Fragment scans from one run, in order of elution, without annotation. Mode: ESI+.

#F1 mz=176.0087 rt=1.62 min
mz, Intensity
90.983, 17
97.994, 83
98.993, 19
100.076, 7
101.003, 27
101.030, 6
107.000, 99
107.996, 20
116.005, 52
116.929, 6
117.000, 7
118.001, 17
118.919, 6
125.012, 8
129.991, 8
134.985, 6
137.001, 100
138.000, 25
138.996, 7
143.014, 6
146.007, 72
147.008, 8
150.944, 7
157.999, 7
158.119, 16
159.116, 8
166.021, 8

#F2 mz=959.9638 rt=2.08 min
mz, Intensity
148.003, 6
633.760, 6
676.649, 6
711.520, 6
758.023, 5
779.849, 5
792.136, 4
792.752, 5
814.808, 6
819.656, 9
821.765, 6
822.193, 5
828.127, 5
833.847, 5
843.744, 5
858.813, 5
921.992, 5
943.846, 3
957.952, 4
959.972, 100

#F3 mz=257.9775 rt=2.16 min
mz, Intensity
99.042, 7
106.890, 5
133.084, 6
134.955, 20
135.963, 6
136.952, 8
146.012, 6
149.922, 5
151.111, 5
152.968, 5
153.940, 6
162.996, 6
164.943, 6
177.949, 6
178.946, 100
179.066, 6
179.962, 13
180.941, 9
183.046, 7
196.916, 5
196.955, 23
197.980, 5
201.065, 5
206.129, 6
215.961, 5
217.118, 5
218.943, 5
256.141, 5

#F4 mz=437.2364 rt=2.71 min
mz, Intensity
122.063, 8
162.970, 10
164.968, 7
220.064, 11
229.076, 8
239.124, 11
242.039, 8
243.120, 9
243.993, 9
248.936, 8
287.115, 7
288.909, 8
296.053, 7
304.989, 9
315.067, 9
321.069, 8
345.041, 7
347.144, 9
356.946, 11
357.168, 9
358.945, 7
359.085, 9
361.143, 7
361.904, 8
419.109, 8
434.241, 7
435.152, 10
437.235, 100

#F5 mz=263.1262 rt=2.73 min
mz, Intensity
69.957, 9
107.996, 8
123.006, 9
130.087, 9
150.055, 8
163.983, 8
167.043, 9
170.061, 10
183.099, 8
185.115, 26
185.990, 9
186.091, 19
186.953, 17
196.051, 10
198.979, 9
204.079, 9
205.024, 8
220.105, 11
223.941, 12
223.999, 10
225.029, 12
229.196, 8
232.022, 8
233.109, 9
236.090, 9
245.045, 8
261.130, 100
263.126, 28

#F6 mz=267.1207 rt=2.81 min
mz, Intensity
121.099, 8
123.118, 6
131.053, 6
139.048, 5
153.025, 5
153.128, 5
175.958, 5
177.051, 5
185.017, 5
185.130, 6
186.959, 6
191.962, 5
193.080, 7
194.091, 5
207.099, 5
217.106, 6
220.074, 5
220.099, 5
223.109, 5
223.942, 7
227.065, 5
236.154, 6
242.122, 5
249.149, 5
251.125, 5
255.113, 5
265.140, 40
267.120, 100

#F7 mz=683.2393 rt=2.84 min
mz, Intensity
119.082, 9
133.082, 9
198.907, 9
245.092, 9
250.159, 9
281.104, 10
289.108, 9
312.113, 10
335.109, 9
347.136, 10
360.183, 14
361.071, 9
377.056, 11
407.108, 11
411.165, 10
423.140, 9
434.287, 10
437.174, 10
462.161, 10
463.145, 9
483.062, 13
504.179, 10
544.258, 10
549.643, 9
655.245, 30
656.254, 24
679.514, 10
683.237, 100

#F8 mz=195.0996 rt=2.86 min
mz, Intensity
93.077, 6
107.085, 5
109.954, 5
109.999, 5
120.024, 5
122.031, 5
128.045, 5
133.038, 5
133.100, 8
135.116, 8
138.048, 6
141.056, 6
142.075, 9
144.061, 6
151.001, 5
154.946, 5
163.146, 5
164.061, 5
165.043, 5
165.072, 6
169.050, 5
175.076, 14
175.132, 7
176.054, 5
179.109, 9
186.066, 5
193.083, 10
195.099, 100

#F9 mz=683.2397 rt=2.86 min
mz, Intensity
105.073, 7
156.952, 8
177.096, 10
191.106, 8
247.087, 11
272.078, 7
279.831, 8
280.097, 7
289.108, 8
289.142, 8
296.026, 9
306.133, 8
318.155, 7
334.166, 8
349.194, 8
381.187, 8
399.071, 8
428.082, 14
496.220, 7
503.080, 8
508.038, 9
602.285, 8
603.403, 9
614.586, 8
655.241, 13
656.243, 17
662.332, 8
683.240, 100

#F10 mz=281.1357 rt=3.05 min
mz, Intensity
105.077, 1
122.041, 2
123.042, 2
139.079, 2
143.028, 2
143.088, 2
147.860, 2
164.070, 2
168.099, 1
175.131, 2
180.026, 1
183.056, 2
187.115, 2
192.037, 2
193.084, 3
194.089, 2
203.074, 1
219.096, 2
223.095, 3
239.089, 9
261.855, 2
263.087, 2
263.125, 3
263.166, 2
279.098, 2
279.121, 2
279.186, 14
281.136, 100

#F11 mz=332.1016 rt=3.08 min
mz, Intensity
59.971, 9
141.067, 9
145.085, 8
157.092, 10
158.097, 29
159.100, 11
159.122, 10
172.113, 20
173.120, 15
174.125, 8
184.111, 10
186.125, 20
187.133, 10
193.119, 9
197.123, 9
205.113, 10
213.026, 10
216.096, 10
232.994, 8
242.116, 9
245.120, 13
251.130, 9
252.173, 13
258.103, 9
262.106, 10
287.109, 11
330.184, 9
332.098, 100

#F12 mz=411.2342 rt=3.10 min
mz, Intensity
99.008, 10
109.062, 11
180.085, 11
193.078, 11
193.119, 11
223.096, 14
223.131, 11
235.121, 15
247.133, 17
262.156, 11
273.059, 10
296.129, 10
305.173, 10
307.190, 10
326.070, 10
327.124, 13
331.079, 18
331.126, 12
331.160, 12
332.189, 11
335.066, 15
365.196, 23
376.234, 11
394.225, 12
395.185, 10
409.166, 15
409.220, 53
411.235, 100

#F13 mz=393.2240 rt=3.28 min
mz, Intensity
119.088, 5
121.059, 6
130.080, 5
149.023, 7
151.113, 5
188.919, 5
207.098, 5
207.126, 5
227.103, 5
229.148, 6
233.946, 5
258.151, 5
262.158, 6
293.134, 5
315.090, 5
315.134, 5
329.172, 9
331.211, 6
332.187, 7
333.187, 6
343.099, 6
345.169, 6
373.212, 6
374.193, 6
375.196, 8
375.226, 8
391.207, 27
393.224, 100

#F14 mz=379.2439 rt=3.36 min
mz, Intensity
86.990, 9
105.069, 6
125.058, 6
134.083, 6
156.057, 13
171.061, 6
171.121, 6
179.104, 7
191.111, 6
192.015, 6
193.056, 6
205.073, 7
207.090, 6
208.145, 6
211.073, 6
214.082, 6
227.173, 9
230.116, 6
244.139, 6
245.117, 7
253.156, 9
271.166, 6
301.226, 6
331.222, 6
345.166, 6
347.151, 7
377.228, 31
379.243, 100

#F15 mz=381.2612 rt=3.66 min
mz, Intensity
105.071, 8
137.093, 6
150.102, 8
158.084, 8
181.104, 7
189.039, 7
205.116, 8
211.084, 7
215.140, 8
229.079, 6
238.134, 6
239.171, 7
245.229, 7
247.081, 6
289.181, 7
294.169, 7
297.201, 7
302.270, 6
303.152, 6
305.170, 6
316.205, 6
339.191, 7
354.206, 6
361.234, 7
362.226, 6
379.198, 9
379.243, 15
381.259, 100

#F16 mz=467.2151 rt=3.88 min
mz, Intensity
127.081, 5
144.094, 4
156.992, 4
167.118, 5
177.025, 5
184.993, 4
203.046, 4
212.126, 6
234.109, 14
249.140, 4
263.180, 4
265.938, 5
280.164, 4
281.111, 4
295.099, 4
301.112, 4
303.127, 5
306.162, 5
307.155, 7
319.196, 5
324.154, 4
346.114, 4
369.199, 5
385.959, 4
402.249, 4
464.693, 4
465.180, 4
467.214, 100

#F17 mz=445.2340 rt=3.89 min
mz, Intensity
99.045, 10
144.051, 8
175.112, 8
184.132, 6
187.102, 6
212.128, 100
213.133, 17
214.047, 9
214.094, 8
220.096, 7
279.092, 7
287.241, 7
289.112, 7
289.156, 8
292.959, 7
320.218, 6
321.137, 7
324.111, 9
333.178, 7
341.163, 7
347.146, 6
347.198, 11
348.200, 12
360.225, 7
364.123, 8
387.250, 7
394.272, 7
405.327, 9

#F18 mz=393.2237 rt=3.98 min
mz, Intensity
107.049, 5
134.997, 5
149.023, 15
187.077, 5
191.071, 10
195.138, 9
205.083, 12
222.880, 6
231.104, 10
235.130, 14
248.123, 6
249.147, 8
250.154, 13
277.048, 5
303.117, 18
304.130, 8
305.170, 7
313.160, 5
314.050, 6
343.217, 6
347.184, 18
348.181, 11
357.197, 13
358.208, 6
375.211, 7
376.205, 6
391.211, 24
393.221, 100

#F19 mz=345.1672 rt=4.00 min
mz, Intensity
129.070, 11
136.053, 10
161.030, 9
169.097, 9
171.121, 10
181.013, 15
190.081, 9
194.130, 10
195.096, 9
197.016, 10
203.034, 9
211.207, 17
212.222, 11
218.119, 10
235.003, 11
241.098, 11
244.980, 9
251.079, 10
267.157, 13
271.134, 10
285.217, 13
291.197, 10
297.129, 9
298.211, 9
306.165, 10
307.287, 9
343.186, 11
345.169, 100

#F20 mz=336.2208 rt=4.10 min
mz, Intensity
107.090, 53
137.007, 53
147.038, 50
147.082, 81
152.032, 52
173.132, 45
178.957, 53
179.963, 100
209.163, 50
210.983, 46
219.966, 50
237.083, 59
249.194, 45
252.090, 63
254.116, 58
257.979, 51
258.276, 46
261.070, 46
267.163, 55
271.172, 61
273.189, 46
289.179, 45
292.942, 62
317.222, 48
317.386, 51
321.259, 61
334.188, 50
336.224, 52

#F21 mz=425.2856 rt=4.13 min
mz, Intensity
101.001, 11
131.022, 9
135.122, 14
148.000, 11
157.100, 10
173.096, 9
183.038, 11
209.155, 11
211.096, 10
213.084, 9
221.054, 9
226.928, 9
263.086, 9
269.001, 11
269.083, 9
283.117, 9
290.186, 8
326.060, 10
333.164, 8
345.112, 9
349.176, 8
359.123, 14
374.283, 9
387.246, 10
402.775, 11
405.307, 10
422.265, 11
425.284, 100

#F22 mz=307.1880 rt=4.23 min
mz, Intensity
125.097, 4
135.077, 4
145.102, 4
149.094, 4
161.097, 3
171.101, 8
179.107, 4
193.124, 5
195.096, 3
206.127, 6
207.101, 30
208.103, 5
219.140, 4
223.134, 13
245.188, 6
247.130, 16
255.167, 3
273.186, 11
291.195, 100
292.200, 11
305.170, 31
305.304, 5
307.188, 14

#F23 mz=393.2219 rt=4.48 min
mz, Intensity
193.023, 9
194.085, 7
205.083, 21
206.091, 7
211.087, 7
233.114, 12
245.111, 17
247.136, 8
252.105, 7
287.161, 13
291.159, 20
294.207, 7
299.196, 8
304.152, 7
305.166, 9
315.164, 8
315.190, 10
317.207, 50
327.160, 17
345.168, 40
346.167, 8
352.205, 6
357.201, 8
373.241, 7
375.218, 7
390.208, 6
391.206, 22
393.225, 100

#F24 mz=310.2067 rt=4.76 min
mz, Intensity
51.951, 18
121.065, 38
121.100, 15
133.025, 18
139.004, 16
145.918, 16
146.108, 17
147.031, 16
149.095, 100
150.101, 19
154.101, 18
166.102, 18
167.108, 16
171.101, 16
172.123, 16
186.153, 16
193.122, 15
195.099, 18
207.113, 20
217.221, 22
221.104, 15
235.129, 42
274.187, 18
291.170, 19
291.193, 27
293.070, 21
293.208, 47
310.209, 23

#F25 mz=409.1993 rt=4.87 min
mz, Intensity
155.108, 16
173.059, 9
182.056, 10
198.141, 9
206.092, 9
206.127, 26
211.066, 19
213.087, 10
221.052, 16
229.072, 12
229.146, 9
243.136, 9
251.105, 28
259.169, 9
261.109, 11
287.161, 14
292.200, 9
305.154, 14
309.203, 11
315.194, 17
316.194, 15
333.202, 100
334.202, 20
354.304, 9
375.188, 9
407.267, 11
407.322, 10
409.200, 25

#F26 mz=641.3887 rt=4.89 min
mz, Intensity
133.061, 3
206.127, 5
207.099, 18
246.157, 12
247.166, 4
287.161, 12
288.164, 3
315.192, 5
316.199, 4
331.155, 3
331.183, 4
333.204, 100
334.207, 17
335.210, 4
355.185, 7
375.216, 3

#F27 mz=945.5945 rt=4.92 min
mz, Intensity
211.063, 51
223.064, 20
229.074, 20
251.097, 23
269.103, 12
279.130, 18
291.128, 27
292.130, 13
307.120, 19
307.155, 29
309.139, 14
310.137, 13
325.169, 18
331.159, 93
332.157, 25
333.161, 12
347.155, 11
349.169, 100
367.178, 17
383.168, 14
503.265, 15
504.264, 14
543.297, 20
617.376, 12
618.372, 12
635.381, 32
659.372, 11
943.998, 16

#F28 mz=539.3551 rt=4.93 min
mz, Intensity
85.028, 3
105.067, 2
136.972, 2
155.065, 4
193.085, 2
205.087, 2
211.061, 4
252.094, 3
257.158, 3
259.076, 2
269.104, 5
269.210, 2
275.189, 3
315.194, 4
325.029, 3
325.161, 22
326.165, 5
331.160, 4
339.155, 2
361.204, 2
363.341, 2
423.209, 4
463.236, 3
480.468, 3
489.478, 4
502.380, 2
508.012, 3
539.356, 100

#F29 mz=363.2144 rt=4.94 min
mz, Intensity
109.064, 8
133.106, 9
146.990, 8
155.093, 8
165.058, 8
171.098, 7
171.116, 7
189.187, 7
192.992, 7
193.095, 7
205.218, 7
223.072, 9
227.042, 7
227.169, 7
229.084, 11
243.145, 8
247.128, 7
248.136, 9
259.054, 7
307.159, 7
315.206, 9
331.171, 7
333.207, 12
341.143, 12
345.267, 9
348.131, 8
361.231, 12
363.213, 100

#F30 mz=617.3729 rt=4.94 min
mz, Intensity
149.094, 9
189.171, 4
195.141, 4
206.127, 11
207.100, 43
208.102, 6
211.061, 6
223.130, 6
247.128, 6
263.138, 4
275.155, 5
287.162, 23
288.167, 5
307.162, 9
309.203, 86
310.206, 14
315.191, 19
316.196, 9
325.163, 6
331.159, 12
332.164, 4
333.204, 100
334.207, 26
336.250, 4
349.165, 6
365.156, 5
503.269, 4
615.346, 5

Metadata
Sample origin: Cyanobacteria
Mass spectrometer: maXis
Preparation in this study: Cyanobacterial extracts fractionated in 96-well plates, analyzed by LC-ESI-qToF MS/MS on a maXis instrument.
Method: LC-ESI-qToF MS/MS, maXis
Project: Cyanobacteria
Accession: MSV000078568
